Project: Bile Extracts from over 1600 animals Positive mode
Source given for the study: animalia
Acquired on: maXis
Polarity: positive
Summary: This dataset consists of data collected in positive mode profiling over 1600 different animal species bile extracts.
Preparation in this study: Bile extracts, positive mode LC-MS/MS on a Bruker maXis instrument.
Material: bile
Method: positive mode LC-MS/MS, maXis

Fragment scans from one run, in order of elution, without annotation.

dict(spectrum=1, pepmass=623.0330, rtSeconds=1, mz_array=np.array([287.9487,289.9427,290.9290,291.9360,329.9577,331.9528,351.9606,353.9451,373.9609,393.9700,395.9654,413.9793,415.9713,455.9879,457.9865,475.9933,477.9887,478.9896,540.0062,541.0088,558.0167,623.0297]), intensity_array=np.array([4,6,4,7,6,12,9,5,5,22,6,14,11,24,6,21,38,6,100,15,31,89]))

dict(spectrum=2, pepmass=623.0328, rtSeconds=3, mz_array=np.array([287.9495,289.9440,290.9271,331.9533,333.9518,351.9604,353.9536,373.9635,393.9672,395.9658,413.9747,415.9695,455.9857,457.9806,475.9933,477.9888,478.9916,540.0052,541.0118,558.0132,559.0203,623.0308]), intensity_array=np.array([5,7,6,11,5,11,5,5,21,5,14,14,20,8,20,42,7,100,11,31,5,91]))

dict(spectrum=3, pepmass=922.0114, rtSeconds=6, mz_array=np.array([475.9488,922.0152]), intensity_array=np.array([5,100]))

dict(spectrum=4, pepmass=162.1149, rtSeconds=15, mz_array=np.array([101.0563,102.0374,102.0611,102.0957,102.1242,103.0432,103.0951,104.0487,116.0503,116.0721,117.0612,130.0683,146.0807,148.0895,162.1165]), intensity_array=np.array([2,2,3,100,2,64,5,3,3,2,6,2,3,2,71]))

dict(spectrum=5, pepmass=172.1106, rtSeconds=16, mz_array=np.array([96.0533,98.0572,99.0254,99.0503,100.0588,111.0795,112.0803,114.0668,116.0691,125.0685,128.0727,129.0617,130.0865,134.0625,170.0902,172.1087]), intensity_array=np.array([5,4,7,21,4,5,4,4,7,4,7,7,4,10,6,100]))

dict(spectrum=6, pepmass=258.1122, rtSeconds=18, mz_array=np.array([96.0669,98.9870,104.1104,112.0541,114.0693,123.0515,125.0045,129.1066,130.0529,130.0893,132.1111,136.0549,137.0469,140.0645,142.0538,154.0395,184.0758,198.0327,213.0842,215.1419,232.1287,242.0729]), intensity_array=np.array([9,21,92,9,9,7,84,10,23,8,10,9,9,12,8,8,100,7,10,13,9,9]))

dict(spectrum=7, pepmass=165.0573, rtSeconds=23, mz_array=np.array([95.0515,96.0569,103.0595,104.0584,110.9634,119.0585,120.0410,120.0829,121.0910,123.0466,136.0549,146.0765]), intensity_array=np.array([12,4,83,6,3,7,3,100,4,5,4,2]))

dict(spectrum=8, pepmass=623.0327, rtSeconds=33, mz_array=np.array([269.9379,289.9406,311.9503,329.9608,331.9529,333.9538,351.9602,353.9533,371.9737,393.9672,395.9630,413.9732,415.9724,455.9867,457.9834,475.9921,477.9870,540.0048,541.0101,558.0159,559.0204,623.0305]), intensity_array=np.array([6,8,6,7,13,7,12,5,5,25,6,16,17,23,8,26,46,93,11,31,6,100]))

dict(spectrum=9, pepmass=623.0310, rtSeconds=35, mz_array=np.array([269.9414,289.9410,290.9319,291.9383,311.9529,331.9561,351.9639,353.9533,373.9671,393.9689,411.9838,413.9705,415.9778,455.9868,457.9816,475.9912,477.9875,478.9890,540.0059,541.0104,558.0189,623.0334]), intensity_array=np.array([5,8,6,7,5,13,12,9,6,25,5,15,18,27,9,23,44,7,100,16,38,100]))

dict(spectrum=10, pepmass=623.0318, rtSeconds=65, mz_array=np.array([125.9934,269.9372,289.9440,290.9235,331.9530,351.9575,353.9544,373.9631,393.9687,395.9633,413.9744,415.9714,455.9886,457.9866,475.9937,477.9895,478.9788,540.0049,541.0085,558.0151,559.0228,623.0316]), intensity_array=np.array([5,6,8,4,15,11,6,4,26,6,17,15,26,6,26,42,6,100,10,37,5,97]))

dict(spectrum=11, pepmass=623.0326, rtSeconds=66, mz_array=np.array([269.9378,287.9520,289.9458,291.9395,329.9534,331.9546,351.9608,373.9662,393.9694,395.9675,413.9776,415.9679,455.9897,457.9855,475.9950,477.9888,478.9873,540.0062,541.0088,558.0145,559.0254,623.0312]), intensity_array=np.array([6,5,7,5,5,10,11,5,23,4,16,13,21,9,24,40,5,100,8,30,5,89]))

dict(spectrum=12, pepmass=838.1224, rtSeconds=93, mz_array=np.array([144.0631,144.0844,146.9788,171.9915,217.1042,218.1098,239.0719,515.1628,622.0333,622.9695,623.0244]), intensity_array=np.array([8,28,5,5,22,7,5,4,100,6,9]))

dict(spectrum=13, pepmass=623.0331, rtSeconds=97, mz_array=np.array([125.9957,287.9462,289.9420,290.9354,291.9383,311.9527,331.9511,351.9572,353.9584,393.9700,395.9668,411.9779,413.9796,415.9731,455.9868,457.9837,475.9910,477.9879,540.0066,541.0070,558.0180,623.0297]), intensity_array=np.array([6,6,6,5,6,5,11,11,5,31,6,5,19,15,24,8,27,43,100,12,35,98]))

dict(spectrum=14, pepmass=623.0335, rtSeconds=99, mz_array=np.array([269.9370,289.9464,291.9377,329.9656,331.9518,351.9612,352.9453,353.9592,373.9648,393.9722,413.9781,415.9744,455.9886,457.9839,475.9921,477.9884,478.9943,540.0051,541.0104,558.0160,559.0258,623.0316]), intensity_array=np.array([7,11,6,6,12,13,6,6,7,29,18,15,19,6,24,40,6,100,13,35,5,91]))

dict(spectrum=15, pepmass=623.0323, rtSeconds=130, mz_array=np.array([269.9398,287.9463,289.9469,290.9333,329.9570,331.9564,333.9475,351.9586,353.9538,373.9659,393.9686,413.9756,415.9710,455.9850,457.9862,475.9906,477.9885,539.9083,540.0058,541.0082,558.0140,623.0296]), intensity_array=np.array([5,5,9,5,5,13,5,8,5,4,21,16,16,15,7,24,38,7,100,9,28,93]))

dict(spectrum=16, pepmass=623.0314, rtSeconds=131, mz_array=np.array([125.9970,269.9401,289.9439,290.9318,331.9534,351.9608,353.9570,373.9659,393.9707,395.9672,413.9747,415.9724,455.9857,457.9766,475.9936,477.9885,478.9815,540.0061,541.0049,558.0150,559.0213,623.0321]), intensity_array=np.array([5,5,8,5,14,10,5,6,27,5,16,14,22,6,21,37,6,100,12,32,6,85]))

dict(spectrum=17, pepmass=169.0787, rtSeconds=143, mz_array=np.array([115.0572,137.0437,140.0561,142.0708,144.0799,169.0770]), intensity_array=np.array([16,6,6,6,4,100]))

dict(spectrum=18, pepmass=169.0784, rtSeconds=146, mz_array=np.array([109.1072,115.0588,116.0568,116.9723,140.0574,141.0512,142.0700,143.0706,161.0772,169.0785]), intensity_array=np.array([1,18,2,1,3,1,8,2,1,100]))

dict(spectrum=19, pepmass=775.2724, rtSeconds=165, mz_array=np.array([243.0868,279.0788,283.0656,356.1456,377.0910,377.1312,378.1553,396.1084,396.1730,399.0056,399.1231,400.1344,401.1313,456.7737,465.2479]), intensity_array=np.array([4,5,3,3,5,17,7,4,5,5,100,28,5,3,3]))

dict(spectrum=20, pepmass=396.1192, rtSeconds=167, mz_array=np.array([96.0490,145.0943,229.1384,243.0648,243.0898,279.0709,335.0732,335.1946,349.0878,355.0690,356.0934,356.1194,359.0276,359.0714,373.0157,373.0718,377.0797,377.1455,378.1630,393.2152,394.1827,394.2132]), intensity_array=np.array([13,13,13,25,62,29,26,15,16,14,19,16,16,22,13,35,18,100,16,21,31,35]))

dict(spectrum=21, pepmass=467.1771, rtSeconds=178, mz_array=np.array([98.1020,98.9920,107.0914,110.0636,110.1046,114.0664,115.0928,163.1136,185.0637,233.0778,243.0879,244.0556,244.0923,257.0997,266.0708,282.0936,287.1085,378.1533,379.1514,380.1398,380.1691,450.1552]), intensity_array=np.array([7,6,5,5,6,5,5,5,5,5,96,5,11,9,7,5,7,100,19,5,7,5]))

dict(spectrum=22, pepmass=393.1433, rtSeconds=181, mz_array=np.array([110.0803,129.0647,149.0294,162.0886,165.1283,169.1348,181.0543,188.0851,215.0970,230.1035,232.0759,234.0883,243.0827,259.0834,260.0842,262.0930,272.0664,282.1753,285.1050,286.1104,310.1445,327.1673]), intensity_array=np.array([5,4,7,6,5,5,5,25,5,4,17,5,5,100,18,4,5,4,5,8,5,4]))

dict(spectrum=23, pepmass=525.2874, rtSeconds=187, mz_array=np.array([115.0907,155.0838,155.1487,157.1320,168.1635,184.0763,196.0805,224.1008,235.0992,243.1788,244.0875,269.9828,279.0517,335.1231,353.1020,357.1995,390.1548,402.1355,474.1420,489.1842,507.2383,525.2873]), intensity_array=np.array([6,7,5,7,5,13,6,8,6,5,5,5,5,5,6,9,5,5,5,6,7,100]))

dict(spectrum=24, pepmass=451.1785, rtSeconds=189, mz_array=np.array([99.9562,106.0740,129.1046,145.0378,156.0634,171.0114,176.1068,222.1244,241.0963,243.0872,244.0023,244.0818,257.1082,262.1147,283.0774,327.0792,378.1550,379.1604,389.2049,420.1118,448.2194,451.1778]), intensity_array=np.array([7,6,15,6,6,6,6,8,9,100,7,27,13,6,6,6,100,14,6,6,7,6]))

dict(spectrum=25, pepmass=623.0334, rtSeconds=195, mz_array=np.array([287.9481,289.9430,290.9323,329.9586,331.9550,351.9576,352.9437,353.9487,373.9626,393.9702,413.9791,415.9694,455.9895,457.9809,475.9909,477.9881,478.9914,540.0067,541.0049,558.0148,559.0172,623.0289]), intensity_array=np.array([5,8,5,6,12,11,6,6,7,27,21,20,23,7,24,36,6,100,16,36,5,89]))

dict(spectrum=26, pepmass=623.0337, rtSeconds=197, mz_array=np.array([125.9960,267.9431,269.9354,287.9478,289.9472,311.9498,331.9532,351.9569,353.9597,373.9568,393.9705,395.9698,413.9784,415.9719,455.9898,457.9883,475.9923,477.9879,540.0079,541.0110,558.0197,623.0315]), intensity_array=np.array([7,6,6,6,10,6,16,10,7,6,27,6,18,17,25,10,24,43,100,16,38,95]))

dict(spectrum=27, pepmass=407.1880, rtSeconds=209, mz_array=np.array([115.0969,119.0874,126.0238,132.0615,137.0499,148.0429,220.1361,243.0874,244.0901,257.1071,263.1542,274.1266,285.1116,286.1052,292.1643,300.1479,328.1197,339.2213,348.2169,376.1184,378.1521,379.1515]), intensity_array=np.array([7,7,7,6,7,6,6,100,19,7,6,6,6,6,7,7,6,7,5,6,66,15]))

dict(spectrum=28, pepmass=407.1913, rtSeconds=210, mz_array=np.array([95.0418,104.1083,111.0366,115.9995,122.0992,137.0819,159.0831,168.0833,196.1789,243.0891,244.0756,245.0851,249.1224,257.0933,258.1158,321.1027,360.1411,378.0884,378.1528,379.0769,379.1241,407.1954]), intensity_array=np.array([3,4,3,4,3,3,3,3,3,100,8,4,5,3,4,3,5,11,51,3,8,5]))

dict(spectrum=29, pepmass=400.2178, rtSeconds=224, mz_array=np.array([114.0689,131.0784,144.0838,147.0474,175.1193,184.0635,195.1106,204.1736,223.1425,267.1108,274.2119,292.2091,293.2305,318.2353,354.1624,354.2036,355.1363,355.2142,382.2027,383.2080,384.1740,398.2555]), intensity_array=np.array([7,12,5,5,5,6,5,5,6,5,10,8,6,11,7,34,5,13,100,22,10,7]))

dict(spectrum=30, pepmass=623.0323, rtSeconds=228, mz_array=np.array([269.9360,287.9496,289.9415,290.9284,331.9530,333.9504,351.9595,353.9573,393.9724,395.9688,413.9725,415.9761,455.9823,457.9810,475.9876,477.9901,478.9924,540.0061,541.0117,558.0186,559.0269,623.0316]), intensity_array=np.array([6,7,9,5,12,4,10,6,28,5,16,14,23,6,24,42,5,100,15,35,6,90]))

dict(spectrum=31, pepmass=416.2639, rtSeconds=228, mz_array=np.array([107.0896,119.0970,121.1043,133.1050,135.1244,137.0905,144.0988,145.0543,147.0770,149.1339,159.1213,170.1114,173.1349,184.0710,191.1044,195.1272,201.1205,213.1472,219.1367,354.1652,399.2046,416.2668]), intensity_array=np.array([13,9,7,10,11,9,17,8,7,15,8,8,11,16,7,14,8,8,26,7,8,100]))

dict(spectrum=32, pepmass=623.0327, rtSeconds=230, mz_array=np.array([125.9944,269.9356,289.9417,291.9426,331.9548,333.9478,351.9622,353.9542,373.9683,393.9708,413.9782,415.9718,455.9905,457.9859,475.9952,477.9899,478.9828,540.0079,541.0096,558.0199,559.0228,623.0310]), intensity_array=np.array([4,5,9,5,12,5,8,4,4,25,18,15,22,7,23,43,5,100,11,36,5,93]))

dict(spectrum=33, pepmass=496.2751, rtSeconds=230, mz_array=np.array([119.0914,126.0255,147.1196,151.1165,159.1215,168.0797,175.1143,177.1306,184.0750,187.1480,191.1490,208.0643,215.1438,227.1398,229.1600,317.2259,335.2379,336.2341,337.2550,353.2477,371.2566,460.2357]), intensity_array=np.array([22,51,21,16,26,100,33,16,45,14,15,37,15,26,14,16,32,20,19,63,24,16]))

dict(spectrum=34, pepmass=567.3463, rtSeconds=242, mz_array=np.array([104.1058,109.1067,145.0644,149.0433,177.0320,184.0762,195.0479,227.1801,246.0692,258.0495,279.0772,280.1408,318.0937,391.1979,412.1864,514.2234,534.2119,550.1857,552.2612,552.3063,565.3184,567.3461]), intensity_array=np.array([32,7,10,7,12,100,9,9,8,7,7,7,6,8,9,7,11,11,8,12,8,10]))

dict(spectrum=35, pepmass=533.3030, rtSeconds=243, mz_array=np.array([126.0243,147.1228,148.0056,193.0920,199.1434,208.0661,229.1596,335.2361,336.2411,337.2515,353.2472,408.2912,410.2494,411.2508,460.2544,461.2395,462.2696,478.2589,496.2718,500.2411,518.2556,533.2979]), intensity_array=np.array([42,21,87,38,30,41,30,81,31,28,38,32,100,33,44,25,35,31,26,25,36,52]))

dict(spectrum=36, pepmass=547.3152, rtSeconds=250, mz_array=np.array([145.0564,162.1168,184.0762,199.0684,283.2021,403.3162,404.2876,405.2938,421.2674,421.3257,422.1780,422.2320,422.3062,423.2514,423.3051,424.3112,465.3324,529.2487,529.2968,530.3149,532.2333,547.3193]), intensity_array=np.array([4,3,3,3,2,3,20,8,3,13,2,7,78,4,33,3,2,3,9,7,3,100]))

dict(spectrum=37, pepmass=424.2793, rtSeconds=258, mz_array=np.array([109.1050,114.0697,115.0705,139.1151,151.1168,153.1322,155.1104,163.1185,173.1206,193.1228,211.1337,223.1385,227.1299,247.2058,275.2017,276.2051,293.2115,294.2155,311.2174,378.2767,406.2690,424.2834]), intensity_array=np.array([14,100,9,40,24,15,12,12,14,18,29,11,10,11,25,10,88,13,17,9,19,65]))

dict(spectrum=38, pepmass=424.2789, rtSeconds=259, mz_array=np.array([99.0861,114.0707,139.1130,149.1033,155.1097,163.1105,165.1308,173.1202,189.1191,193.1262,195.1376,211.1340,237.1487,275.2032,293.2091,294.1803,294.2180,311.2206,353.2441,406.2690,407.2769,424.2794]), intensity_array=np.array([9,86,21,9,21,8,10,26,9,20,10,22,11,14,47,9,14,9,8,27,10,100]))

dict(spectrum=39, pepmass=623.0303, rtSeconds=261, mz_array=np.array([269.9376,287.9511,289.9451,291.9411,309.9521,331.9532,351.9583,353.9557,373.9639,393.9692,413.9782,415.9728,455.9895,457.9860,475.9937,477.9897,478.9889,540.0063,541.0093,558.0176,559.0244,623.0319]), intensity_array=np.array([5,5,6,4,4,11,10,4,5,19,14,12,19,6,20,38,4,100,10,31,5,88]))

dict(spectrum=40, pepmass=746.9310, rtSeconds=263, mz_array=np.array([126.0253,319.2372,337.2507,338.2562,355.2630,356.2653,462.2683,463.2685,464.2743,480.2769,481.2817,482.2778,483.2775,498.2885,499.2924,500.2895]), intensity_array=np.array([14,1,8,2,10,3,11,4,2,100,28,8,2,24,8,3]))

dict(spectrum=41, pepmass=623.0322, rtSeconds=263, mz_array=np.array([125.9952,269.9394,289.9449,290.9299,291.9417,331.9547,349.9659,351.9588,353.9550,373.9647,393.9708,413.9769,415.9729,455.9876,457.9810,475.9948,477.9899,478.9788,540.0062,541.0098,558.0156,623.0326]), intensity_array=np.array([4,4,5,4,5,16,5,7,5,5,21,14,14,18,6,21,39,5,100,11,35,93]))

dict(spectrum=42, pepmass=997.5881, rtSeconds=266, mz_array=np.array([462.2663,464.2814,465.2851,466.2830,480.2775,482.2921,483.2950,484.2937,498.2862,500.3013,501.3064,981.5948,997.5891]), intensity_array=np.array([2,100,26,6,1,40,10,2,1,14,4,2,1]))

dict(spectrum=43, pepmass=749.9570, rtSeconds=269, mz_array=np.array([126.0247,201.1659,208.0643,215.1814,288.1261,321.2560,339.2675,340.2685,464.2810,465.2845,466.2820,467.2833,482.2928,483.2955,484.2924,500.3044]), intensity_array=np.array([1,2,2,1,1,1,4,1,100,31,9,2,12,4,1,2]))

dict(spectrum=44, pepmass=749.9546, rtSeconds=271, mz_array=np.array([126.0245,201.1646,208.0662,215.1810,288.1265,339.2672,464.2807,465.2838,466.2817,467.2854,482.2927,483.2951,484.2908,500.3052]), intensity_array=np.array([1,2,2,1,1,4,100,32,8,2,12,3,1,2]))

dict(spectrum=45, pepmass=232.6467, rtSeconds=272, mz_array=np.array([107.0872,108.0161,109.1004,119.0897,126.0251,131.0886,133.1048,135.1211,143.0914,145.1042,147.1211,149.1360,159.1197,161.1357,173.1371,177.1316,185.1372,187.1530,199.1507,201.1601,211.1506,213.1656]), intensity_array=np.array([16,21,7,9,100,9,13,11,7,12,15,8,13,12,12,7,8,11,10,9,9,7]))

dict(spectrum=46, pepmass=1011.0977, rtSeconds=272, mz_array=np.array([464.1662,464.2814,465.2868,466.2865,467.2783,482.2936,483.3000,484.3012,486.2610,500.3018,501.3085,504.2745,505.2833,522.2859,523.2904,524.2890,525.2864,981.5770,999.6057,1000.5581,1000.6119,1001.6161]), intensity_array=np.array([3,100,30,9,3,39,12,5,3,16,6,8,3,98,28,12,2,2,9,2,5,3]))

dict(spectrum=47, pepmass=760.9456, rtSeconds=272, mz_array=np.array([148.0061,201.1690,208.0635,339.2630,464.2821,465.2888,466.2274,466.2789,467.2719,482.2898,483.2843,486.2662,487.2671,488.2675,500.3011,504.2749,505.2764,506.2794,522.2872,523.2879,524.2888,525.2936]), intensity_array=np.array([5,2,2,3,100,31,2,10,1,14,5,29,6,2,3,30,10,4,62,19,7,2]))

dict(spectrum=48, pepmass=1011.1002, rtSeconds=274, mz_array=np.array([464.1474,464.2822,465.2848,466.2841,467.2777,482.2903,483.2929,484.2975,486.2683,500.3006,501.2979,502.3073,504.2765,505.2776,522.2857,523.2882,524.2783,525.2916,981.5834,999.6067,1000.6109,1001.6024]), intensity_array=np.array([3,100,31,11,3,39,13,4,3,18,4,2,8,5,99,34,9,2,2,8,6,3]))

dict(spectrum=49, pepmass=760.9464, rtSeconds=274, mz_array=np.array([148.0072,201.1660,208.0638,215.1863,339.2644,464.2820,465.2855,466.2796,482.2866,483.2968,486.2627,487.2696,488.2671,500.3064,504.2758,505.2739,506.2765,522.1531,522.2847,523.2895,524.2886,525.2938]), intensity_array=np.array([2,2,2,2,3,100,26,7,13,4,22,6,3,3,27,8,5,2,59,18,7,2]))

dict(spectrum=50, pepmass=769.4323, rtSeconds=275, mz_array=np.array([175.1514,201.1655,208.0585,215.1778,288.1245,339.2672,354.1785,464.2823,465.1949,465.2842,466.2858,467.2952,482.2883,483.2849,486.2642,487.2737,502.2314,503.2391,504.2693,520.2327,522.2825,523.2823]), intensity_array=np.array([3,4,3,4,4,6,3,100,3,38,12,3,8,4,12,3,9,3,8,5,22,8]))

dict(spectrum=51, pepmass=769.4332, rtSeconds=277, mz_array=np.array([126.0235,201.1634,208.0638,215.1830,321.2568,339.2646,340.2789,464.2836,465.2847,466.2361,466.2857,482.2900,483.2996,486.2357,486.2709,502.2279,503.2307,504.2778,505.2788,522.2858,523.2973,544.2607]), intensity_array=np.array([2,5,5,3,4,5,2,100,30,3,11,6,3,4,6,6,2,10,4,21,5,3]))

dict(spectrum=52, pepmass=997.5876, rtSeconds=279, mz_array=np.array([201.1657,208.0655,339.2680,464.2818,465.2847,466.2826,482.2921,483.2962,500.3018]), intensity_array=np.array([1,1,2,100,25,6,14,4,3]))

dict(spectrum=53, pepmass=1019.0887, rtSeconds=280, mz_array=np.array([464.2821,465.2815,466.2836,482.2923,483.2983,484.2937,486.2615,500.3013,501.3151,504.2680,520.2736,522.2858,523.2827,524.2915,544.2686,965.5057,983.5298,984.5245,999.5790,999.6328,1000.6032,1001.5529]), intensity_array=np.array([96,33,7,33,15,4,5,13,5,12,3,100,25,7,6,7,3,3,6,4,4,4]))

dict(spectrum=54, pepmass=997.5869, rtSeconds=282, mz_array=np.array([201.1649,208.0670,339.2688,464.2814,465.2851,466.2820,482.2915,483.2953,500.3047]), intensity_array=np.array([1,1,3,100,25,5,14,3,3]))

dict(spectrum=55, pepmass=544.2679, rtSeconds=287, mz_array=np.array([138.0245,139.0269,175.1313,184.0467,184.0675,201.1614,212.1590,229.1955,253.2057,320.9293,339.2537,354.1671,356.1478,365.2665,477.2060,486.2847,503.2608,523.2368,526.2394,526.3507,541.2416,544.2665]), intensity_array=np.array([8,2,2,3,5,2,2,2,2,2,3,2,2,2,2,2,3,3,3,2,2,100]))

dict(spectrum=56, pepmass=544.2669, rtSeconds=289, mz_array=np.array([138.0171,147.1111,148.0127,184.0714,201.1422,208.0668,224.1007,233.0969,234.1088,253.1279,288.1346,298.1184,299.1423,335.1839,360.2730,486.2522,526.2125,526.2631,527.2444,542.2255,542.2756,544.2672]), intensity_array=np.array([7,2,7,7,3,3,2,3,2,2,2,3,2,3,3,2,3,7,3,7,3,100]))

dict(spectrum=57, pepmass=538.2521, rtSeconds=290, mz_array=np.array([104.1113,113.0325,114.0705,125.0000,148.0119,175.1476,184.0748,184.9841,185.0822,186.0803,227.1793,255.1618,276.0790,413.3006,500.3358,502.2061,518.3238,519.2712,520.2383,521.2380,536.2185,538.2551]), intensity_array=np.array([7,2,3,6,3,2,100,2,8,3,4,2,2,2,2,2,3,2,14,3,3,42]))

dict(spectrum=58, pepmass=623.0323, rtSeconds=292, mz_array=np.array([125.9944,289.9431,290.9286,291.9375,311.9511,331.9542,351.9595,353.9554,373.9669,393.9722,395.9678,413.9727,415.9761,455.9884,457.9867,475.9923,477.9863,478.9907,540.0051,541.0129,558.0157,623.0309]), intensity_array=np.array([5,5,5,5,5,11,9,5,6,24,5,18,15,17,7,21,39,6,100,12,34,84]))

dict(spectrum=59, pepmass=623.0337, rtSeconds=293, mz_array=np.array([287.9470,289.9473,291.9393,329.9618,331.9556,333.9507,351.9601,353.9496,373.9594,393.9720,413.9798,415.9738,455.9850,457.9828,475.9951,477.9921,478.9879,540.0067,541.0139,558.0179,559.0153,623.0322]), intensity_array=np.array([7,9,5,6,18,6,9,6,6,27,14,21,23,5,24,44,6,100,13,32,5,97]))

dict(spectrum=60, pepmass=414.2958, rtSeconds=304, mz_array=np.array([105.0785,119.0908,147.1131,149.1340,159.1204,161.1375,163.1133,175.1488,177.1312,187.1469,189.1222,191.1789,201.1614,213.1737,215.1805,243.2146,321.2553,339.2628,356.2875,412.2584,412.3066,414.2954]), intensity_array=np.array([2,3,3,3,3,3,3,6,3,3,3,5,7,2,2,2,3,6,8,3,4,100]))

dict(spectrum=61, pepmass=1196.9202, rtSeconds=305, mz_array=np.array([184.0834,413.2623,414.1015,414.1461,414.2955,415.2990,416.2903,432.2409,432.3045,433.3126,456.3146,522.2980,560.2468,804.5378,805.5095,805.5923,806.6121]), intensity_array=np.array([1,2,1,1,100,26,3,1,15,5,1,1,1,1,1,3,3]))

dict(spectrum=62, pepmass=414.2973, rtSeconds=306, mz_array=np.array([95.0878,107.0888,109.1059,121.1061,131.0947,135.1201,144.1072,145.0482,145.1097,147.1126,149.1366,157.1049,184.0771,189.1221,191.1862,199.1272,217.1979,223.1492,339.2621,356.2837,412.3072,414.2986]), intensity_array=np.array([12,15,11,15,10,10,31,13,10,8,22,11,13,9,12,9,10,8,8,12,26,100]))

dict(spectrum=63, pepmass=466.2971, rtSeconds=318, mz_array=np.array([109.1055,126.0258,135.1200,145.1058,149.1371,161.1347,163.1133,163.1520,169.0829,177.1301,184.0736,189.1639,201.1649,203.1825,208.0657,213.1646,215.1804,227.1835,241.1987,323.2762,324.2801,341.2839]), intensity_array=np.array([31,100,38,15,31,21,25,17,25,30,39,15,26,19,32,28,21,22,18,26,24,27]))
